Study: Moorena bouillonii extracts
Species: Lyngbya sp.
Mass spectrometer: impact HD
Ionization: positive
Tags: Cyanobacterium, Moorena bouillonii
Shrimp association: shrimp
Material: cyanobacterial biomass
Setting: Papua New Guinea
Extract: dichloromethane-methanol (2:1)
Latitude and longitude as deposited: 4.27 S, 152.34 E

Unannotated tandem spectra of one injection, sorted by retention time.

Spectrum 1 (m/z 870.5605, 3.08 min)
156.0802[1]
210.1322[1]
397.2992[1]
433.2607[1]
460.2742[7]
461.2772[2]
870.5599[100]

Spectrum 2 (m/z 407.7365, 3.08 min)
90.0245[16]
95.0564[6]
98.9976[11]
100.0829[100]
111.0896[6]
116.0439[6]
121.0381[35]
126.9950[14]
137.1081[65]
138.1109[5]
150.0680[17]
154.0457[10]
155.1195[9]
175.0879[10]
182.0438[97]
182.0962[16]
183.0487[6]
217.1388[7]
244.1738[12]
264.1105[6]
276.0912[7]
329.2324[10]
331.1388[65]
332.1403[15]
359.1329[50]
360.1375[16]
371.2840[14]
374.2565[6]

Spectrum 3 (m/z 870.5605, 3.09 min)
156.0789[1]
210.1321[1]
280.1035[1]
374.2595[1]
397.2997[1]
433.2638[2]
460.2739[8]
461.2764[2]
713.4843[1]
870.5607[100]

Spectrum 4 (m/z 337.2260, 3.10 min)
79.0205[3]
81.0374[7]
93.0394[3]
95.0549[10]
100.0830[3]
107.0572[5]
109.0731[5]
121.0731[6]
137.0353[3]
147.0941[3]
149.0714[12]
168.1179[11]
169.1227[3]
182.1342[7]
208.1554[3]
212.1467[4]
235.1151[90]
236.1187[11]
239.0784[3]
257.0934[4]
261.2084[7]
263.1459[6]
278.2351[46]
279.2377[11]
296.2466[100]
297.2500[20]
320.2487[4]
335.1813[3]

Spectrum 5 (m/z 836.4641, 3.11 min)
182.0974[1]
270.1943[1]
327.2169[1]
331.1396[1]
359.1341[1]
412.1617[2]
426.2916[1]
444.1919[2]
445.1928[1]
466.1732[1]
484.1848[1]
537.2478[1]
571.2962[1]
572.2968[1]
593.2769[15]
594.2786[5]
595.2820[1]
680.3111[2]
682.3257[10]
683.3289[4]
684.3297[1]
834.4477[6]
836.4640[100]

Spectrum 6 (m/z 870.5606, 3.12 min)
210.1320[1]
280.1042[2]
374.2602[4]
375.2638[1]
397.2991[1]
410.2377[3]
411.2415[1]
412.2340[1]
433.2622[2]
446.2147[1]
448.2126[1]
460.2747[8]
461.2771[2]
554.1796[1]
556.1764[1]
870.5600[100]

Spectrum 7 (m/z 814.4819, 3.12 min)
100.0830[12]
116.0441[10]
128.0818[28]
137.1084[9]
156.0799[100]
157.0834[11]
182.0441[12]
182.0981[21]
213.1430[48]
217.1374[10]
244.1758[20]
270.1939[20]
329.2337[10]
331.1389[14]
359.1348[40]
360.1377[8]
371.2827[70]
372.2863[15]
430.1742[15]
444.1904[69]
445.1940[19]
456.3384[31]
513.2759[14]
571.2938[51]
572.2971[19]
598.3307[11]
796.4699[9]
814.4814[31]

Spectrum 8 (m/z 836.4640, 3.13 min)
182.0974[1]
359.1352[1]
399.1254[1]
412.1612[1]
426.2927[1]
444.1929[2]
484.1850[1]
537.2466[1]
571.2932[1]
593.2758[13]
594.2802[5]
595.2800[1]
680.3117[3]
681.3134[1]
682.3263[9]
683.3305[3]
684.3282[1]
834.4480[12]
836.4638[100]

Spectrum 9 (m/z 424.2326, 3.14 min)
88.0449[5]
102.0626[4]
120.0756[20]
121.0779[1]
130.0610[2]
142.0624[2]
320.2485[35]
321.2521[7]
334.2648[11]
335.2687[3]
356.2269[100]
357.2299[22]
358.2246[29]
359.2277[4]
370.2430[36]
371.2463[8]
372.2406[10]
373.2434[2]
388.2549[7]
389.2574[2]
390.2522[2]
392.2047[12]
393.2084[3]
394.2025[8]
395.2063[1]
406.2212[5]
408.2187[3]
424.2319[5]

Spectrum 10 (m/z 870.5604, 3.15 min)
210.1322[1]
280.1044[2]
320.1742[1]
374.2593[18]
375.2627[3]
397.2982[1]
410.2372[68]
411.2407[16]
412.2352[20]
413.2371[4]
433.2621[1]
446.2150[20]
447.2178[4]
448.2125[11]
449.2162[2]
450.2102[1]
460.2747[6]
461.2780[2]
518.2037[1]
870.5599[100]

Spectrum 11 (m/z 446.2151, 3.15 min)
374.2589[97]
375.2624[19]
376.2653[3]
386.2382[1]
410.2372[100]
411.2410[22]
412.2346[31]
413.2373[3]

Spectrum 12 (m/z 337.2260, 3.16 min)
81.0387[8]
91.0225[3]
93.0414[3]
95.0562[15]
105.0420[4]
109.0735[7]
114.1010[3]
119.0589[6]
123.0543[3]
128.1187[3]
135.0914[6]
147.0931[5]
149.1119[3]
168.1173[15]
177.1065[6]
180.1196[3]
194.1359[4]
212.1482[4]
235.1152[69]
236.1171[10]
250.2382[3]
261.2100[11]
278.2352[45]
279.2393[11]
296.2472[100]
297.2504[20]
320.2485[4]
335.1803[4]

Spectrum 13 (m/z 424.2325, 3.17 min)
88.0450[5]
102.0627[4]
120.0757[17]
121.0786[1]
130.0612[1]
142.0626[1]
320.2487[18]
321.2524[4]
334.2652[6]
335.2688[1]
356.2271[100]
357.2303[22]
358.2249[27]
359.2278[4]
370.2433[33]
371.2469[8]
372.2411[9]
373.2445[1]
388.2544[7]
389.2576[1]
390.2523[2]
392.2050[11]
393.2084[2]
394.2029[7]
406.2212[4]
408.2184[3]
424.2326[4]

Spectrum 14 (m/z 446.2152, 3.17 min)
374.2594[78]
375.2627[16]
376.2651[2]
410.2373[100]
411.2407[22]
412.2352[31]
413.2384[3]

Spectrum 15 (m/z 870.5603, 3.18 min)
374.2597[13]
375.2628[3]
410.2375[100]
411.2408[22]
412.2355[30]
413.2386[6]
446.2152[22]
447.2185[5]
448.2127[13]
449.2161[2]
450.2107[1]
460.2748[2]
870.5606[41]

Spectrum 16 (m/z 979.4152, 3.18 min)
153.0299[17]
180.0795[6]
184.0750[10]
208.0771[7]
224.0734[10]
239.0973[7]
271.0899[9]
280.1031[90]
281.1077[12]
382.2078[5]
410.2372[19]
412.2355[6]
418.1861[12]
420.1832[9]
436.1975[5]
446.2144[6]
464.2145[11]
500.1913[13]
502.1923[9]
518.2023[61]
519.2058[14]
520.1998[37]
521.2031[9]
554.1793[100]
555.1832[24]
556.1768[98]
557.1805[21]
558.1743[25]

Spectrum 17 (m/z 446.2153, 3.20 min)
374.2590[71]
375.2622[15]
376.2633[2]
386.2391[1]
410.2370[100]
411.2403[22]
412.2350[30]
413.2380[4]

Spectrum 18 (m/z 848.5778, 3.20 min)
100.0831[12]
120.0757[20]
196.1150[64]
210.1317[33]
228.1439[11]
280.1777[11]
341.2346[60]
342.2376[12]
356.2271[36]
358.2254[10]
370.2434[11]
388.2541[33]
390.2523[10]
392.2053[86]
393.2078[18]
394.2022[47]
395.2060[9]
406.2215[36]
407.2841[16]
408.2188[20]
424.2323[100]
425.2359[23]
426.2301[58]
427.2334[11]
440.3072[68]
441.3104[17]
569.3892[35]
570.3928[11]

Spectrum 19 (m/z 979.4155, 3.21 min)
153.0300[25]
164.0468[6]
180.0798[10]
184.0751[16]
208.0776[9]
224.0732[16]
239.0975[11]
271.0896[14]
280.1032[54]
281.1068[7]
382.2075[7]
410.2377[21]
418.1849[18]
420.1829[10]
436.1956[6]
446.2175[6]
464.2145[15]
500.1912[19]
502.1904[13]
518.2017[54]
519.2049[14]
520.1996[34]
521.2017[7]
554.1793[100]
555.1818[25]
556.1771[95]
557.1803[24]
558.1746[26]

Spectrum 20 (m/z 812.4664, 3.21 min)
116.0436[30]
137.1080[5]
156.0798[4]
182.0431[11]
185.1069[4]
256.1768[10]
270.1935[62]
271.1968[11]
331.1377[19]
359.1344[54]
360.1372[11]
361.1302[5]
369.2670[4]
410.2373[5]
430.1747[20]
431.1780[6]
444.1906[100]
445.1939[29]
446.1931[8]
454.3230[6]
495.2635[5]
513.2746[7]
543.2614[26]
544.2631[10]
584.3177[4]
598.3297[5]
697.3997[6]
812.4677[13]

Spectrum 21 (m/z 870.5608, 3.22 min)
320.1743[1]
374.2594[5]
375.2628[1]
410.2376[66]
411.2408[15]
412.2352[19]
413.2384[4]
443.7596[1]
446.2153[15]
446.2556[3]
447.2185[3]
447.2645[1]
448.2125[9]
449.2160[2]
450.2104[1]
460.2747[1]
870.5607[100]

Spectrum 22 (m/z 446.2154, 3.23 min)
374.2591[63]
375.2622[13]
376.2653[1]
386.2393[2]
410.2372[100]
411.2408[21]
412.2350[30]
413.2387[3]
414.2378[1]

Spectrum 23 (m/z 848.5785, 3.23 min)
100.0832[18]
120.0755[17]
196.1150[86]
197.1183[11]
210.1316[19]
228.1437[11]
280.1789[10]
341.2349[64]
342.2380[14]
356.2272[33]
358.2246[10]
370.2431[11]
388.2548[31]
392.2054[82]
393.2085[16]
394.2027[46]
395.2059[9]
406.2215[34]
407.2848[21]
408.2196[19]
424.2330[100]
425.2354[23]
426.2303[58]
427.2331[11]
440.3074[72]
441.3103[19]
569.3901[34]
570.3932[12]

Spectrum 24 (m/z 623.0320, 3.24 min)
269.9231[4]
289.9311[6]
290.9154[4]
331.9445[9]
351.9514[7]
353.9467[4]
393.9627[16]
395.9608[4]
413.9708[10]
415.9677[11]
455.9835[15]
457.9793[5]
475.9899[16]
477.9858[31]
540.0041[83]
541.0067[9]
558.0148[26]
623.0319[100]

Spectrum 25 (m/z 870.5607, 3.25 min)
320.1737[1]
374.2597[7]
375.2623[2]
410.2375[91]
411.2408[20]
412.2357[27]
413.2389[5]
446.2152[20]
446.2573[4]
447.2187[4]
447.2639[1]
448.2126[11]
449.2169[2]
450.2111[1]
870.5606[100]

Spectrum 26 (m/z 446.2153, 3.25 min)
162.0908[1]
374.2594[64]
375.2626[13]
376.2664[1]
386.2389[4]
388.2365[1]
410.2374[100]
411.2408[21]
412.2352[30]
413.2375[3]
414.2352[2]

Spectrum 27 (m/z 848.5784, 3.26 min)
100.0831[20]
120.0756[15]
196.1150[100]
197.1178[12]
228.1438[12]
280.1790[12]
341.2348[63]
342.2382[14]
356.2276[27]
358.2253[8]
370.2436[11]
388.2551[23]
392.2053[62]
393.2088[13]
394.2029[35]
406.2211[24]
407.2849[25]
408.2188[16]
408.2873[7]
424.2325[71]
425.2358[15]
426.2301[43]
427.2343[7]
440.3072[73]
441.3109[20]
569.3893[35]
570.3927[13]
620.4273[8]

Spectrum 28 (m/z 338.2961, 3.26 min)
71.0520[12]
81.0386[33]
88.0814[100]
91.0239[13]
93.0398[26]
95.0561[41]
105.0413[12]
107.0563[10]
109.0740[15]
119.0597[10]
121.0752[28]
123.0906[35]
135.0928[20]
140.0851[10]
147.0934[22]
156.1160[33]
156.1527[13]
170.1339[29]
184.1501[25]
207.0818[47]
210.1662[11]
252.2181[37]
254.2333[22]
268.2160[13]
270.2287[22]
278.2365[19]
296.2471[58]
338.2968[33]

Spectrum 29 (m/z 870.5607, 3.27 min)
196.1152[1]
320.1736[2]
374.2594[3]
375.2615[1]
410.2374[35]
411.2411[8]
412.2353[11]
413.2387[2]
446.2155[6]
446.2583[5]
447.2186[1]
447.2669[1]
448.2122[4]
449.2171[1]
464.2704[1]
870.5602[100]

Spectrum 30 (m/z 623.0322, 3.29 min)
289.9318[6]
331.9450[10]
351.9514[7]
353.9470[4]
393.9641[20]
413.9709[12]
415.9665[11]
455.9826[17]
457.9779[6]
475.9891[19]
477.9857[33]
540.0046[91]
541.0078[9]
558.0153[30]
559.0160[4]
623.0319[100]

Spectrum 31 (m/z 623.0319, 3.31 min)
289.9312[5]
331.9442[9]
351.9521[6]
393.9642[15]
413.9715[10]
415.9673[11]
455.9833[15]
457.9793[5]
475.9897[19]
477.9858[31]
540.0040[84]
541.0070[9]
558.0150[26]
623.0316[100]

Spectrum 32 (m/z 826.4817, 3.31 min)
100.0835[9]
116.0442[18]
128.0820[17]
156.0801[60]
182.0437[8]
182.0986[10]
213.1430[28]
243.1564[13]
256.1775[41]
270.1932[8]
331.1386[11]
359.1342[31]
360.1384[8]
383.2835[100]
384.2864[23]
397.2981[8]
444.1901[76]
445.1940[19]
468.2463[7]
468.3397[13]
486.2566[10]
499.2600[10]
571.2941[33]
572.2982[12]
584.3137[11]
711.4147[8]
808.4643[6]
826.4820[24]

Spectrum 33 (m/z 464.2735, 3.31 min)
102.0630[20]
130.0608[23]
134.0717[21]
144.0786[12]
146.0581[92]
162.0911[42]
180.9792[10]
198.0940[67]
226.0914[28]
244.9546[11]
334.2645[67]
335.2681[11]
342.2102[13]
344.2080[18]
350.2605[59]
351.2636[14]
362.2611[25]
370.2426[100]
371.2478[26]
372.2399[33]
378.2552[17]
386.2385[64]
387.2423[14]
388.2372[19]
398.2392[36]
399.2411[12]
400.2368[12]
414.2343[17]

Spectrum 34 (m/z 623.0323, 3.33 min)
269.9245[4]
289.9319[5]
290.9148[4]
331.9448[9]
333.9400[4]
351.9521[7]
353.9479[4]
373.9547[4]
393.9647[17]
413.9706[12]
415.9669[11]
455.9825[17]
457.9787[6]
475.9904[17]
477.9859[31]
540.0045[85]
541.0083[9]
558.0146[26]
623.0322[100]

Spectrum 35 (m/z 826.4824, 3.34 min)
116.0439[21]
128.0818[9]
156.0799[33]
182.0435[7]
213.1434[16]
243.1555[7]
256.1765[12]
270.1936[35]
271.1968[6]
331.1387[13]
359.1337[39]
360.1365[11]
383.2828[36]
384.2863[7]
397.2997[14]
430.1732[9]
432.2664[8]
444.1906[100]
445.1938[31]
446.1883[8]
468.2457[9]
468.3399[5]
499.2602[5]
557.2769[16]
571.2938[11]
584.3110[6]
711.4136[6]
826.4779[20]

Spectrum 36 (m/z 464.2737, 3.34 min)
102.0622[13]
130.0609[16]
144.0782[9]
146.0581[100]
147.0623[6]
156.0788[8]
162.0905[34]
184.0775[10]
198.0944[67]
226.0912[25]
334.2643[85]
335.2688[21]
350.2597[95]
351.2637[22]
362.2610[32]
363.2633[9]
370.2429[48]
371.2488[13]
372.2406[17]
378.2572[29]
379.2594[6]
386.2388[25]
388.2383[7]
398.2392[19]
399.2432[7]
400.2373[7]
430.2630[7]
432.2663[11]

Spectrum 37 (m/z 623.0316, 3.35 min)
289.9323[5]
290.9159[4]
331.9443[9]
351.9516[6]
353.9479[3]
393.9636[16]
413.9715[10]
415.9662[11]
455.9842[14]
457.9793[5]
475.9904[17]
477.9860[29]
540.0040[75]
541.0078[9]
558.0153[25]
623.0316[100]

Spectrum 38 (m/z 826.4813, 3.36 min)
116.0438[18]
128.0817[2]
137.1089[4]
156.0797[8]
182.0441[6]
213.1423[4]
270.1933[38]
271.1971[5]
331.1385[13]
359.1342[41]
360.1369[9]
361.1341[3]
383.2827[5]
397.2979[5]
430.1733[3]
432.2671[3]
444.1907[100]
445.1935[28]
446.1904[8]
468.3393[5]
495.2650[3]
513.2751[5]
557.2783[16]
558.2806[6]
580.3176[2]
598.3295[4]
711.4172[3]
826.4804[10]

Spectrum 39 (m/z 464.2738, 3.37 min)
102.0622[13]
130.0615[15]
144.0793[5]
146.0580[65]
162.0906[22]
184.0777[5]
198.0940[29]
215.0723[5]
226.0919[11]
320.2490[5]
334.2653[85]
335.2692[20]
337.1527[10]
350.2603[100]
351.2650[11]
362.2624[35]
363.2635[10]
370.2429[34]
371.2452[6]
372.2411[11]
377.1883[7]
378.2575[32]
379.2613[5]
386.2393[11]
398.2389[9]
400.2382[5]
430.2655[5]
432.2648[12]

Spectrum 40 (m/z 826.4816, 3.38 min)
116.0437[20]
137.1081[4]
156.0798[5]
182.0437[6]
199.1254[3]
270.1937[37]
271.1963[6]
331.1378[14]
332.1414[3]
359.1343[43]
360.1367[11]
361.1349[2]
383.2836[5]
397.2996[4]
444.1901[100]
445.1932[27]
446.1924[8]
468.3398[5]
495.2640[2]
511.2591[3]
513.2759[5]
557.2775[15]
558.2806[5]
580.3197[3]
596.3156[3]
598.3295[6]
711.4164[3]
826.4827[9]

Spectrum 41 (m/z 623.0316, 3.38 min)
289.9316[5]
331.9439[7]
351.9508[6]
393.9633[15]
413.9709[10]
415.9668[9]
455.9825[14]
457.9812[5]
475.9894[15]
477.9851[27]
540.0038[77]
541.0069[8]
558.0139[24]
623.0314[100]

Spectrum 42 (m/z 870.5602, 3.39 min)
100.0830[5]
114.0103[3]
116.0437[4]
128.0812[4]
156.0796[15]
182.0984[3]
198.0402[13]
213.1431[6]
232.0806[2]
243.1554[7]
250.1493[3]
268.1585[3]
270.1926[4]
336.0810[2]
345.1367[13]
360.1817[7]
375.1288[6]
397.2995[15]
398.3017[3]
421.1379[3]
446.2574[4]
460.1848[4]
472.2404[6]
476.1799[15]
477.1835[3]
482.3555[2]
603.2850[3]
870.5599[100]

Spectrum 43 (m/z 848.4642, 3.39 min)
100.0834[1]
130.0617[1]
196.1142[1]
252.1817[1]
280.1774[1]
313.2377[2]
341.2346[7]
342.2395[2]
407.2845[1]
412.3110[1]
440.3064[9]
441.3115[2]
551.2637[1]
569.3899[1]
579.2594[1]
597.2760[1]
598.2747[1]
694.3270[18]
695.3292[7]
696.3290[2]
846.4503[3]
846.5580[1]
848.4640[100]

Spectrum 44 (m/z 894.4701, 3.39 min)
313.1049[3]
345.1375[3]
388.2379[7]
432.2656[4]
468.2430[4]
494.2218[14]
495.2269[3]
501.2735[17]
502.2740[6]
504.3369[4]
531.2722[3]
563.2653[3]
609.2902[32]
610.2941[10]
681.4222[4]
735.4322[8]
763.4279[100]
764.4325[47]
765.4356[12]
781.4391[9]
782.4377[4]
848.4606[10]
849.4650[6]
876.4581[13]
877.4634[11]
878.4698[5]
892.4576[3]
894.4705[64]

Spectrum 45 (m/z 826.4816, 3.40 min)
116.0436[22]
137.1078[4]
156.0798[4]
182.0440[8]
199.1259[2]
270.1933[36]
271.1968[6]
331.1382[16]
332.1410[3]
359.1342[47]
360.1371[10]
361.1363[3]
383.2833[4]
444.1902[100]
445.1931[28]
446.1910[8]
468.3389[4]
495.2639[3]
511.2609[3]
513.2759[6]
557.2770[15]
558.2800[5]
580.3204[3]
596.3153[3]
598.3295[5]
599.3300[2]
711.4158[2]
826.4842[8]

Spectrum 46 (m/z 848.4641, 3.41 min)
313.2394[1]
341.2343[2]
342.2417[1]
407.2849[1]
440.3095[2]
441.3084[1]
444.2065[1]
551.2679[1]
597.2756[1]
694.3262[18]
695.3287[7]
696.3299[2]
697.3356[1]
846.4485[4]
846.5622[2]
848.4631[100]

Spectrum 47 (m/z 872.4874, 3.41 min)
100.0826[18]
114.0101[21]
116.0438[24]
121.0389[13]
128.0819[18]
156.0798[66]
182.0974[13]
198.0400[53]
213.1433[27]
232.0812[15]
243.1560[31]
250.1474[15]
263.1253[12]
268.1595[17]
270.1944[19]
336.0791[11]
345.1362[65]
346.1398[12]
375.1291[26]
397.2989[66]
398.3032[14]
460.1859[17]
472.2412[34]
476.1805[71]
477.1849[19]
603.2845[20]
870.5601[100]
872.4887[56]

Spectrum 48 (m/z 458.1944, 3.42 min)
88.0449[6]
102.0625[5]
120.0757[26]
354.2111[43]
355.2149[9]
356.2091[10]
368.2277[13]
369.2313[3]
370.2246[3]
390.1894[100]
391.1927[22]
392.1867[55]
393.1902[7]
394.1837[3]
404.2056[34]
405.2093[9]
406.2031[19]
407.2058[3]
422.2163[9]
424.2137[5]
426.1670[18]
427.1704[4]
428.1642[18]
429.1682[2]
430.1619[2]
440.1842[6]
442.1801[6]
458.1953[6]

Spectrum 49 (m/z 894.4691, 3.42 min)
342.1443[3]
345.1366[5]
388.2350[5]
403.1961[4]
432.2668[8]
436.2981[3]
494.2229[15]
495.2256[3]
501.2704[15]
504.3385[3]
531.2714[6]
609.2894[30]
610.2910[15]
681.4241[4]
735.4271[5]
736.4373[5]
763.4273[100]
764.4311[43]
765.4332[11]
781.4352[8]
782.4450[7]
848.4653[11]
849.4657[6]
876.4601[12]
877.4633[12]
878.4728[6]
892.4907[5]
894.4706[64]

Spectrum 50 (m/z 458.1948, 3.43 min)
88.0449[7]
102.0627[6]
120.0755[27]
354.2113[50]
355.2146[11]
356.2087[12]
357.2118[2]
368.2276[15]
369.2298[3]
370.2250[3]
390.1892[100]
391.1927[23]
392.1866[58]
393.1898[7]
394.1841[3]
404.2056[34]
405.2089[8]
406.2030[19]
407.2063[3]
422.2165[9]
423.2202[2]
424.2145[5]
426.1673[17]
427.1705[4]
428.1643[17]
440.1831[6]
442.1811[6]
458.1948[6]

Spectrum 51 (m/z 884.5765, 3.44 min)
210.1313[1]
320.1729[1]
460.2741[5]
461.2773[1]
882.5641[1]
884.5759[100]
